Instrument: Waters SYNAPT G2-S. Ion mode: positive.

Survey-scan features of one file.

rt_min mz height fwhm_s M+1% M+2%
1.06 190.032 1.7e3 20 - -
1.06 167.016 1.4e3 24 - -
1.06 121.011 1.4e3 20 - -
1.06 160.076 1.2e3 24 - -
1.06 269.059 1.1e3 20 - -
1.06 283.165 1.1e3 20 - -
1.06 308.085 9.7e2 20 - -
1.06 183.059 8.9e2 17 - -
1.06 165.025 8.8e2 20 - -
1.06 276.030 8.5e2 17 - -
1.06 253.066 8.3e2 32 - -
1.14 303.070 3.6e3 20 - -
1.14 227.049 2.3e3 32 - -
1.14 236.017 1.8e3 17 - -
1.14 291.986 1.8e3 20 - -
1.14 151.086 5.3e2 20 - -
1.20 213.123 2.7e3 32 - -
1.20 163.087 2.7e3 20 - -
1.20 310.101 2.3e3 17 - -
1.20 349.139 2.2e3 17 - -
1.20 270.110 2.1e3 20 - -
1.20 185.129 2.0e3 20 - -
1.20 261.145 1.6e3 20 - -
1.20 325.053 1.6e3 32 - -
1.20 354.129 1.4e3 28 - -
1.20 121.076 1.1e3 24 - -
1.20 170.060 9.3e2 17 - -
1.20 271.107 9.2e2 17 - -
1.20 135.092 6.9e2 17 - -
1.26 121.065 3.6e3 15 - -
1.26 350.123 2.3e3 25 - -
1.26 167.082 2.3e3 15 - -
1.26 230.081 1.8e3 20 - -
1.26 149.071 1.8e3 20 - -
1.26 330.007 1.6e3 23 - -
1.26 332.112 1.6e3 20 - -
1.26 142.123 1.6e3 24 - -
1.26 307.939 1.3e3 23 - -
1.26 331.128 1.3e3 17 - -
1.26 229.098 1.3e3 17 - -
1.26 258.113 1.2e3 17 - -
1.26 507.009 1.2e3 20 - -
1.26 144.081 1.0e3 17 - -
1.26 202.086 9.3e2 20 - -
1.26 436.001 8.4e2 20 - -
1.26 267.078 7.4e2 33 - -
1.26 314.029 7.0e2 23 - -
1.34 421.037 4.0e3 23 37 -
1.34 184.097 3.7e3 25 - -
1.34 230.138 3.7e3 20 - -
1.34 522.975 3.4e3 23 - -
1.34 151.062 2.3e3 17 - -
1.34 544.965 2.2e3 20 - -
1.34 781.992 2.0e3 17 - -
1.34 775.979 1.9e3 20 - -
1.34 182.045 1.6e3 25 - -
1.34 149.022 1.4e3 33 - -
1.34 300.050 1.3e3 17 - -
1.34 427.054 1.2e3 23 - -
1.34 302.160 1.1e3 15 - -
1.34 119.090 1.1e3 15 - -
1.34 222.038 9.8e2 20 - -
1.34 236.023 9.5e2 32 - -
1.34 285.947 8.7e2 23 - -
1.34 397.109 7.4e2 17 - -
1.34 222.993 6.3e2 17 - -
1.34 502.055 6.2e2 24 - -
1.34 345.079 5.8e2 17 - -
1.34 437.007 5.5e2 17 - -
1.34 151.050 5.2e2 28 - -
1.40 195.076 3.8e3 17 - -
1.40 261.098 2.4e3 17 - -
1.40 132.102 1.8e3 20 - -
1.40 121.029 1.3e3 20 - -
1.40 171.064 1.3e3 20 - -
1.40 332.099 9.4e2 17 - -
1.40 405.061 6.9e2 17 - -
1.48 218.081 3.9e3 17 - -
1.48 112.076 2.9e3 13 - -
1.48 148.039 2.6e3 17 - -
1.48 341.048 2.0e3 17 - -
1.48 167.032 1.8e3 17 - -
1.48 231.135 1.7e3 23 - -
1.48 418.048 9.1e2 17 - -
1.48 206.998 7.6e2 23 - -
1.54 633.095 3.4e3 29 - -
1.54 279.094 2.4e3 28 - -
1.54 212.103 1.8e3 25 - -
1.54 255.097 1.4e3 20 - -
1.54 155.081 1.4e3 24 - -
1.62 254.112 4.0e3 17 - -
1.62 603.085 3.6e3 15 - -
1.62 295.086 3.1e3 20 - -
1.62 627.077 2.2e3 29 - -
1.62 190.018 1.1e3 49 - -
1.68 144.066 3.5e3 34 - -
1.68 159.029 3.0e3 20 - -
1.74 283.140 4.0e3 12 - -
1.74 150.091 3.8e3 21 - -
1.74 375.223 3.5e3 24 - -
1.74 138.091 2.3e3 21 - -
1.74 163.087 2.2e3 17 - -
1.82 126.055 3.9e3 12 - -
1.82 111.044 3.0e3 36 - -
1.82 131.050 2.8e3 41 - -
1.82 170.118 2.4e3 29 - -
1.82 230.102 2.1e3 16 - -
1.82 237.087 1.4e3 54 - -
1.88 301.084 4.0e3 22 - -
1.88 217.106 3.1e3 38 - -
1.88 238.053 2.8e3 29 - -
1.88 194.117 2.7e3 17 - -
1.88 241.119 2.5e3 22 - -
1.88 234.077 2.5e3 50 - -
1.88 124.076 2.1e3 29 - -
1.88 224.091 2.0e3 33 - -
1.88 292.119 2.0e3 33 - -
1.88 366.175 1.7e3 21 - -
1.88 230.080 1.6e3 33 - -
1.96 183.113 4.2e3 17 - -
1.96 123.044 4.0e3 21 - -
1.96 110.071 3.6e3 29 - -
1.96 176.071 3.5e3 26 - -
1.96 194.081 3.5e3 24 - -
1.96 156.077 3.4e3 29 - -
1.96 145.064 3.3e3 34 - -
1.96 252.123 3.0e3 21 - -
1.96 331.129 2.8e3 43 - -
1.96 163.039 2.5e3 21 - -
1.96 178.087 2.4e3 29 - -
1.96 190.087 2.2e3 33 - -
1.96 141.091 2.1e3 38 - -
1.96 215.139 2.0e3 34 - -
1.96 222.112 1.9e3 22 - -
1.96 249.123 1.7e3 21 - -
2.02 211.108 4.1e3 33 - -
2.02 326.160 3.6e3 17 - -
2.02 236.092 3.2e3 46 - -
2.02 210.076 3.2e3 17 - -
2.02 141.019 3.1e3 29 - -
2.02 183.064 2.1e3 29 - -
2.02 122.060 1.7e3 34 - -
2.10 117.070 4.0e3 26 - -
2.10 165.054 3.9e3 46 - -
2.10 261.123 3.7e3 33 - -
2.10 133.086 3.5e3 34 - -
2.10 119.049 3.2e3 29 - -
2.10 167.070 2.9e3 24 - -
2.10 391.158 2.6e3 17 - -
2.10 177.112 1.6e3 25 - -
2.16 211.132 3.9e3 16 - -
2.16 161.096 3.8e3 42 - -
2.16 189.091 3.3e3 63 - -
2.16 121.065 3.2e3 34 - -
2.16 403.157 2.6e3 41 - -
2.16 443.150 2.5e3 29 - -
2.16 265.155 1.9e3 25 - -
2.16 426.143 1.8e3 36 - -
2.16 212.037 1.7e3 24 - -
2.16 288.125 1.5e3 36 - -
2.22 308.151 4.0e3 21 - -
2.22 364.143 3.4e3 17 - -
2.22 454.172 1.8e3 29 - -
2.30 186.055 3.7e3 21 - -
2.36 159.080 2.7e3 41 - -
2.36 290.142 2.5e3 37 - -
2.36 312.124 1.9e3 42 - -
2.44 165.091 4.1e3 29 - -
2.44 274.069 3.9e3 25 - -
2.44 183.101 3.4e3 49 - -
2.44 385.109 3.2e3 20 - -
2.44 323.110 3.1e3 25 - -
2.44 313.162 3.0e3 58 - -
2.44 328.118 2.3e3 29 - -
2.44 367.099 2.1e3 20 - -
2.44 216.105 2.0e3 20 - -
2.44 395.168 1.0e3 17 - -
2.44 413.178 9.4e2 74 - -
2.50 294.169 3.8e3 20 - -
2.50 263.090 3.0e3 32 - -
2.50 203.070 2.5e3 12 - -
2.50 133.065 2.3e3 53 - -
2.50 215.106 2.3e3 58 - -
2.50 153.091 2.0e3 53 - -
2.50 161.060 1.9e3 36 - -
2.50 417.172 1.5e3 37 - -
2.50 206.118 1.2e3 53 - -
2.58 187.110 3.9e3 37 - -
2.58 453.172 3.6e3 34 - -
2.58 105.070 3.6e3 73 - -
2.58 205.085 3.4e3 44 - -
2.58 471.183 3.1e3 37 - -
2.58 219.138 2.9e3 62 - -
2.58 279.083 2.3e3 20 - -
2.58 237.148 2.2e3 93 - -
2.58 237.111 2.0e3 32 - -
2.58 222.112 1.6e3 34 - -
2.58 291.119 1.3e3 37 - -
2.64 119.086 3.6e3 58 - -
2.64 137.096 2.8e3 44 - -
2.64 441.138 2.4e3 46 - -
2.64 195.101 2.3e3 37 - -
2.64 355.136 2.3e3 29 - -
2.64 296.153 2.2e3 61 - -
2.64 262.147 1.6e3 29 - -
2.64 318.135 1.1e3 20 - -
2.64 361.184 9.6e2 45 - -
2.70 211.095 3.7e3 53 - -
2.70 371.130 3.7e3 37 - -
2.70 196.095 3.4e3 44 - -
2.70 177.091 2.2e3 53 - -
2.70 125.023 2.1e3 29 - -
2.78 386.216 4.1e3 17 - -
2.78 193.085 3.0e3 65 - -
2.78 297.130 2.6e3 66 - -
2.78 445.167 2.4e3 32 - -
2.78 189.127 2.4e3 34 - -
2.78 305.099 2.2e3 37 - -
2.78 203.107 2.0e3 17 - -
2.78 199.112 1.7e3 83 - -
2.78 305.147 1.2e3 36 - -
2.84 283.151 3.5e3 46 - -
2.84 183.116 3.5e3 17 - -
2.84 303.161 2.6e3 22 - -
2.84 128.062 2.4e3 65 - -
2.84 280.116 2.4e3 36 - -
2.84 159.117 2.3e3 46 - -
2.84 332.151 2.2e3 29 - -
2.84 141.070 2.1e3 17 - -
2.84 155.086 2.0e3 29 - -
2.84 157.101 1.9e3 62 - -
2.84 249.074 1.9e3 32 - -
2.84 143.086 1.8e3 73 - -
2.84 325.161 1.7e3 73 - -
2.84 374.161 1.7e3 49 - -
2.84 169.101 1.6e3 37 - -
2.84 171.117 1.5e3 37 - -
2.84 153.069 1.5e3 41 - -
2.84 185.132 1.5e3 33 - -
2.84 207.138 1.5e3 62 - -
2.84 181.122 1.5e3 50 - -
2.84 323.146 1.4e3 32 - -
2.84 319.152 1.3e3 107 - -
2.92 359.131 3.3e3 29 - -
2.92 407.094 3.1e3 32 - -
2.92 276.124 2.1e3 54 - -
2.92 194.118 1.9e3 58 - -
2.92 383.166 1.4e3 54 - -
2.92 441.171 1.4e3 29 - -
2.98 551.242 3.7e3 32 - -
2.98 133.101 3.6e3 70 - -
2.98 255.119 3.3e3 25 - -
2.98 264.121 3.0e3 49 - -
2.98 261.072 2.9e3 17 - -
2.98 169.122 2.5e3 24 - -
2.98 371.167 2.1e3 17 - -
2.98 151.112 2.0e3 111 - -
2.98 307.151 1.9e3 24 - -
2.98 365.193 1.8e3 41 - -
2.98 266.137 1.7e3 32 - -
2.98 357.150 1.3e3 52 - -
2.98 443.188 1.3e3 44 - -
3.06 247.132 3.5e3 15 - -
3.06 399.164 3.4e3 29 - -
3.06 279.120 3.4e3 52 - -
3.06 221.116 2.8e3 15 - -
3.06 379.172 2.5e3 54 - -
3.06 245.153 2.2e3 32 - -
3.06 339.141 1.9e3 53 - -
3.06 405.115 1.5e3 57 - -
3.06 263.164 1.3e3 52 - -
3.06 369.187 1.2e3 45 - -
3.06 393.152 1.1e3 29 - -
3.06 367.207 8.6e2 57 - -
3.12 348.146 3.9e3 20 - -
3.12 173.096 3.5e3 20 - -
3.12 297.167 3.1e3 42 - -
3.12 363.176 2.9e3 15 - -
3.12 163.112 2.7e3 78 - -
3.12 357.188 2.2e3 33 - -
3.12 179.106 2.1e3 73 - -
3.12 411.163 2.1e3 20 - -
3.12 397.180 1.8e3 37 - -
3.12 197.116 1.6e3 15 - -
3.12 423.159 5.3e2 49 - -
3.18 374.253 3.0e3 33 - -
3.18 333.132 2.7e3 54 23 -
3.18 367.171 1.9e3 29 - -
3.18 315.196 1.9e3 54 - -
3.18 288.124 1.3e3 29 - -
3.18 217.104 1.2e3 65 - -
3.18 472.185 7.0e2 29 - -
3.26 367.136 2.7e3 71 - -
3.26 447.123 2.3e3 29 - -
3.26 421.146 1.9e3 36 - -
3.26 360.184 1.8e3 29 - -
3.26 301.078 1.8e3 28 - -
3.26 289.105 1.7e3 49 - -
3.26 391.139 1.6e3 33 - -
3.26 293.099 1.6e3 29 - -
3.26 261.109 1.4e3 25 - -
3.26 123.117 9.4e2 49 - -
3.26 383.203 8.1e2 77 - -
3.32 231.100 3.1e3 45 - -
3.32 273.167 2.4e3 20 - -
3.32 327.105 1.7e3 29 - -
3.32 245.079 1.2e3 77 - -
3.40 291.121 4.1e3 25 - -
3.40 250.111 3.9e3 17 - -
3.40 282.130 3.1e3 37 - -
3.40 277.142 2.8e3 93 - -
3.40 401.115 2.7e3 21 - -
3.46 356.206 3.4e3 17 - -
3.46 247.095 2.9e3 24 - -
3.46 109.101 2.5e3 17 - -
3.46 253.154 2.4e3 15 - -
3.46 362.163 2.2e3 20 - -
3.46 321.095 2.2e3 25 - -
3.46 229.141 1.7e3 52 - -
3.46 331.114 1.6e3 82 - -
3.46 263.128 1.4e3 65 - -
3.46 207.111 7.3e2 40 - -
3.54 209.078 3.9e3 20 - -
3.54 427.228 2.6e3 20 - -
3.54 294.138 1.5e3 69 - -
3.54 309.168 1.1e3 62 - -
3.60 416.263 3.7e3 17 - -
3.60 151.075 3.4e3 28 - -
3.66 305.136 3.2e3 20 - -
3.66 296.184 2.0e3 20 - -
3.66 259.098 2.0e3 24 - -
3.66 231.137 1.3e3 15 - -
3.66 267.157 1.3e3 12 - -
3.66 308.154 6.4e2 32 - -
3.74 401.140 2.2e3 25 - -
3.74 276.126 1.4e3 25 - -
3.74 546.254 1.1e3 24 - -
3.74 241.123 1.0e3 20 - -
3.74 153.127 7.0e2 25 - -
3.79 497.125 4.0e3 20 - -
3.79 165.055 3.8e3 28 - -
3.79 313.162 3.4e3 21 - -
3.79 450.175 3.4e3 24 - -
3.79 355.171 2.0e3 17 - -
3.79 336.180 9.9e2 37 - -
3.87 189.091 3.9e3 37 - -
3.87 335.147 3.4e3 21 - -
3.87 137.060 3.2e3 17 - -
3.87 423.126 2.8e3 49 26 -
3.87 421.110 2.3e3 12 - -
3.87 467.188 1.0e3 45 - -
3.87 351.175 5.4e2 28 - -
3.93 443.153 3.2e3 37 - -
3.93 317.136 1.8e3 20 - -
3.93 191.143 1.7e3 32 - -
3.93 147.080 1.6e3 32 - -
3.93 489.165 1.1e3 28 - -
3.93 138.055 8.2e2 25 - -
4.01 297.130 2.9e3 24 - -
4.01 171.149 7.3e2 102 - -
4.07 399.162 3.0e3 42 17 -
4.07 523.252 2.7e3 33 33 -
4.07 201.127 2.1e3 20 - -
4.07 315.195 1.6e3 25 - -
4.07 384.144 1.3e3 25 - -
4.07 262.147 1.3e3 24 - -
4.07 247.094 1.3e3 24 - -
4.07 407.202 1.2e3 24 - -
4.07 333.205 8.3e2 25 - -
4.13 467.152 4.1e3 20 - -
4.13 182.058 3.9e3 28 - -
4.13 151.075 3.9e3 15 - -
4.13 195.101 2.8e3 28 - -
4.13 374.252 2.8e3 20 - -
4.13 311.182 2.4e3 17 - -
4.13 257.136 2.4e3 24 - -
4.13 177.091 2.1e3 40 - -
4.13 223.132 1.7e3 49 - -
4.13 495.182 1.6e3 37 - -
4.13 465.137 1.5e3 20 - -
4.13 321.131 1.4e3 15 - -
4.13 418.279 1.3e3 37 - -
4.13 469.167 1.2e3 49 - -
4.13 153.091 7.2e2 32 - -
4.13 563.245 6.5e2 28 - -
4.13 376.177 5.6e2 40 - -
4.21 279.157 3.1e3 24 - -
4.21 279.121 3.1e3 17 - -
4.21 327.143 2.1e3 32 - -
4.21 221.153 2.0e3 111 - -
4.21 140.068 1.8e3 93 - -
4.21 203.107 1.6e3 17 - -
4.21 378.193 7.9e2 37 - -
4.21 136.931 7.8e2 113 - -
4.21 414.268 6.1e2 129 - -
4.21 199.111 4.9e2 52 - -
4.27 413.140 3.1e3 17 18 -
4.27 257.190 3.0e3 17 - -
4.27 303.195 2.8e3 20 - -
4.27 308.185 2.6e3 40 - -
